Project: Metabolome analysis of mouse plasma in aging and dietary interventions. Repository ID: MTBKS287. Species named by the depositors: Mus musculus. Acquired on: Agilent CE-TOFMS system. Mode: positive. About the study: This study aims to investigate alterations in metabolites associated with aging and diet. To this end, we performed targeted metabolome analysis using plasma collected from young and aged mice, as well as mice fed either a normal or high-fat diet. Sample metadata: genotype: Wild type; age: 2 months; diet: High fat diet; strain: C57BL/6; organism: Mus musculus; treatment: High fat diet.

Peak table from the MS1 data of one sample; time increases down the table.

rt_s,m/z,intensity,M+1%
675,129.029,8.3e3,-
675,153.032,6.0e3,-
676,66.498,5.2e3,-
677,66.648,4.3e3,-
677,101.009,2.4e3,-
677,66.535,4.8e3,-
677,267.235,2.3e3,-
679,385.299,2.3e3,-
680,68.019,3.9e3,-
681,114.067,8.5e3,-
681,66.230,8.1e3,-
681,67.285,2.6e3,-
682,64.019,2.4e3,-
682,164.985,2.3e3,-
683,125.039,3.0e3,-
683,165.015,2.3e3,-
684,65.949,9.2e3,-
684,64.980,2.7e3,-
685,66.785,3.7e3,-
685,183.211,2.3e3,-
685,90.057,2.2e3,-
685,135.028,3.2e3,-
686,66.851,3.7e3,-
686,67.181,3.3e3,-
686,182.033,3.3e3,-
686,84.963,2.5e3,-
687,153.031,6.2e3,-
687,165.009,2.5e3,-
687,251.079,2.5e3,-
687,129.029,7.5e3,-
688,123.056,4.5e3,-
689,66.648,4.3e3,-
689,107.072,3.7e3,-
689,66.686,4.4e3,-
690,67.351,2.5e3,-
690,101.013,2.4e3,-
690,122.059,2.3e3,-
691,66.380,6.1e3,-
691,251.073,2.4e3,-
691,125.043,2.4e3,-
692,68.018,3.9e3,-
693,116.986,4.6e3,-
693,66.230,8.8e3,-
693,66.780,3.8e3,-
693,107.069,3.7e3,-
693,182.038,2.8e3,-
694,51.105,2.4e3,-
695,66.390,6.0e3,-
695,66.343,6.3e3,-
696,66.024,8.5e3,-
696,68.021,4.4e3,-
696,421.354,2.6e3,-
697,129.033,8.1e3,-
697,66.464,5.6e3,-
697,64.942,2.3e3,-
697,385.298,2.4e3,-
698,135.024,3.0e3,-
698,67.522,2.2e3,-
699,170.094,4.3e3,-
699,165.014,2.3e3,-
701,65.991,8.9e3,-
701,68.017,4.5e3,-
701,425.219,6.9e3,-
702,66.559,4.9e3,-
703,65.963,9.1e3,-
703,101.013,2.4e3,-
703,153.035,6.5e3,-
703,66.446,5.7e3,-
703,67.541,2.2e3,-
705,107.072,3.8e3,-
705,66.926,3.3e3,-
705,377.329,3.2e3,-
705,67.351,2.5e3,-
705,107.069,4.0e3,-
705,385.291,2.7e3,-
706,64.018,2.8e3,-
707,129.029,7.7e3,-
707,297.239,2.7e3,-
707,64.975,2.5e3,-
707,87.080,2.8e3,-
708,66.456,5.4e3,-
708,97.203,3.2e3,-
708,83.149,2.8e3,-
709,66.371,6.0e3,-
709,67.166,3.7e3,-
709,51.106,2.3e3,-
709,66.029,8.5e3,-
709,164.985,2.5e3,-
710,135.028,3.1e3,-
711,68.023,4.0e3,-
711,66.790,3.7e3,-
711,197.229,2.5e3,-
711,125.039,2.5e3,-
713,66.611,4.6e3,-
713,67.545,2.2e3,-
714,165.015,2.4e3,-
715,67.026,3.1e3,-
715,66.644,4.2e3,-
715,67.494,2.3e3,-
717,129.029,8.2e3,-
718,182.038,2.5e3,-
718,267.228,2.3e3,-
719,100.076,3.5e3,-
719,161.054,2.9e3,-
719,64.019,2.6e3,-
719,97.211,2.5e3,-
719,67.418,2.3e3,-
719,251.073,3.0e3,-
719,117.010,3.0e3,-
720,153.035,7.5e3,-
720,165.063,7.1e3,-
720,162.995,5.0e3,-
720,165.015,2.4e3,-
720,101.009,2.3e3,-
720,67.507,2.2e3,-
721,68.019,4.2e3,-
721,101.012,2.3e3,-
721,64.933,2.3e3,-
721,66.024,8.4e3,-
722,83.149,2.5e3,-
723,64.980,2.7e3,-
723,425.213,6.2e3,-
723,203.084,2.3e3,-
724,67.285,2.8e3,-
725,129.033,7.7e3,-
725,93.050,4.5e3,-
725,135.026,3.5e3,-
726,67.333,2.5e3,-
727,116.997,4.7e3,-
727,64.975,2.6e3,-
727,64.016,3.1e3,-
728,66.893,3.4e3,-
729,251.079,2.2e3,-
729,129.029,7.9e3,-
730,425.212,6.3e3,31
730,297.246,2.6e3,-
731,67.026,3.4e3,-
731,201.112,2.7e3,-
731,297.239,2.6e3,-
732,162.991,4.6e3,-
733,67.276,2.7e3,-
733,65.968,8.9e3,-
733,165.058,6.6e3,21
733,97.202,2.4e3,-
735,66.554,5.0e3,-
737,93.051,4.6e3,-
739,129.029,8.9e3,-
739,67.261,2.9e3,-
739,161.059,3.3e3,-
741,83.150,2.6e3,-
743,201.112,2.2e3,-
743,425.213,6.1e3,-
744,59.050,2.9e3,-
745,66.230,8.1e3,-
745,66.564,4.7e3,-
745,377.323,2.9e3,-
745,84.077,2.2e3,-
746,425.220,6.7e3,27
747,297.239,2.6e3,-
747,165.014,2.3e3,-
748,153.035,6.9e3,-
748,67.384,2.5e3,-
749,135.028,3.5e3,-
749,66.024,9.0e3,-
749,66.615,4.6e3,-
749,101.009,2.6e3,-
750,116.108,5.8e3,-
751,118.119,2.6e3,-
751,297.246,2.6e3,-
751,97.212,2.6e3,-
751,66.569,4.8e3,-
752,153.031,7.4e3,-
752,165.007,2.4e3,-
752,267.235,2.2e3,-
754,116.986,4.8e3,-
755,66.964,3.1e3,-
755,182.038,2.6e3,-
755,66.493,5.3e3,-
756,135.024,3.9e3,-
756,84.962,3.5e3,-
756,64.018,3.2e3,-
756,165.014,2.6e3,-
756,64.947,2.3e3,-
757,66.005,8.9e3,-
758,97.171,5.7e3,-
758,68.071,2.7e3,-
758,83.149,2.5e3,-
759,148.098,4.6e3,-
759,97.203,2.3e3,-
761,66.258,7.8e3,-
761,107.072,3.5e3,-
761,183.211,2.4e3,-
761,64.877,2.4e3,-
761,223.102,2.3e3,-
761,64.793,2.2e3,-
761,425.213,6.8e3,-
763,425.219,6.6e3,-
763,66.616,4.5e3,-
763,66.676,4.2e3,-
763,129.033,7.9e3,-
